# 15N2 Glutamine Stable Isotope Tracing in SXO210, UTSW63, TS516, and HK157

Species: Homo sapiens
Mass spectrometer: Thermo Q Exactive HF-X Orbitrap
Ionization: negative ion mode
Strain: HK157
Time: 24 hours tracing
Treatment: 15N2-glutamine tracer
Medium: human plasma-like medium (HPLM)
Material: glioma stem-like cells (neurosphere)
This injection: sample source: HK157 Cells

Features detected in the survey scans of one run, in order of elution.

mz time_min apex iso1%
102.950 1.77 7.8e5 -
82.954 1.77 6.2e5 -
213.963 1.77 3.3e5 -
224.881 1.77 2.8e5 -
241.039 1.77 1.7e5 -
121.999 1.77 1.5e5 -
195.014 1.77 1.3e5 -
300.891 1.77 1.3e5 -
237.968 1.77 1.3e5 -
422.327 1.77 1.2e5 -
436.283 1.77 1.2e5 -
129.030 1.77 1.1e5 -
99.207 1.77 9.5e4 -
116.934 1.77 8.2e4 -
237.124 1.77 7.4e4 -
157.006 1.77 7.2e4 -
238.858 1.79 6.8e5 -
224.853 1.79 3.7e5 -
235.971 1.79 3.4e5 -
84.951 1.79 2.3e5 -
98.691 1.79 9.6e4 -
196.026 1.79 9.0e4 -
172.106 1.79 8.4e4 -
451.362 1.79 8.2e4 -
171.066 1.79 6.8e4 -
78.967 1.79 5.9e4 -
176.994 1.79 5.9e4 -
149.994 1.81 2.8e5 -
261.036 1.81 2.0e5 -
110.007 1.81 1.0e5 -
96.985 1.81 8.3e4 -
285.126 1.83 6.6e5 15
185.027 1.83 3.9e5 -
197.048 1.83 3.9e5 -
148.999 1.83 2.9e5 -
249.077 1.83 2.7e5 -
195.033 1.83 1.9e5 -
120.035 1.83 1.8e5 -
156.998 1.83 1.3e5 -
299.026 1.83 1.1e5 -
145.087 1.83 1.0e5 -
132.020 1.83 1.0e5 -
122.022 1.83 9.9e4 -
85.004 1.83 9.1e4 -
229.134 1.83 8.5e4 -
344.244 1.83 7.4e4 -
264.158 1.85 3.7e5 -
174.007 1.85 3.2e5 29
255.087 1.85 2.9e5 -
136.943 1.85 2.3e5 -
241.574 1.85 1.7e5 -
184.026 1.85 1.2e5 -
236.096 1.85 9.3e4 -
307.112 1.87 4.0e5 19
225.149 1.87 1.7e5 -
280.132 1.87 1.7e5 -
212.078 1.87 7.2e4 -
203.021 1.87 7.0e4 -
99.020 1.87 6.9e4 -
117.928 1.87 4.7e4 -
834.527 1.87 4.6e4 -
291.199 1.87 4.3e4 -
293.175 1.89 1.5e5 -
204.005 1.89 1.2e5 -
167.001 1.89 8.0e4 -
282.251 1.89 3.5e4 -
96.977 1.91 3.0e5 -
177.055 1.91 1.2e5 -
242.106 1.91 1.1e5 -
312.172 1.91 1.0e5 -
109.942 1.91 9.5e4 -
464.314 1.91 7.5e4 -
314.197 1.91 7.0e4 -
176.010 1.91 5.9e4 -
108.983 1.91 5.1e4 -
401.302 1.91 3.6e4 -
199.007 1.93 3.7e5 -
125.996 1.93 3.0e5 -
163.015 1.93 2.0e5 -
497.167 1.93 1.5e5 -
234.064 1.93 1.5e5 -
348.038 1.93 1.3e5 -
174.954 1.93 1.2e5 -
237.124 1.93 1.1e5 -
242.070 1.93 1.1e5 -
155.035 1.93 1.1e5 -
113.024 1.93 8.1e4 -
160.911 1.93 7.2e4 -
99.009 1.93 6.8e4 -
478.293 1.93 6.3e4 -
199.097 1.93 6.1e4 -
157.050 1.93 6.0e4 -
206.010 1.93 5.9e4 -
760.513 1.93 5.9e4 -
145.015 1.93 5.7e4 -
786.529 1.93 5.6e4 -
388.270 1.93 5.5e4 -
101.042 1.93 5.4e4 -
158.126 1.93 4.6e4 -
261.029 1.93 4.4e4 -
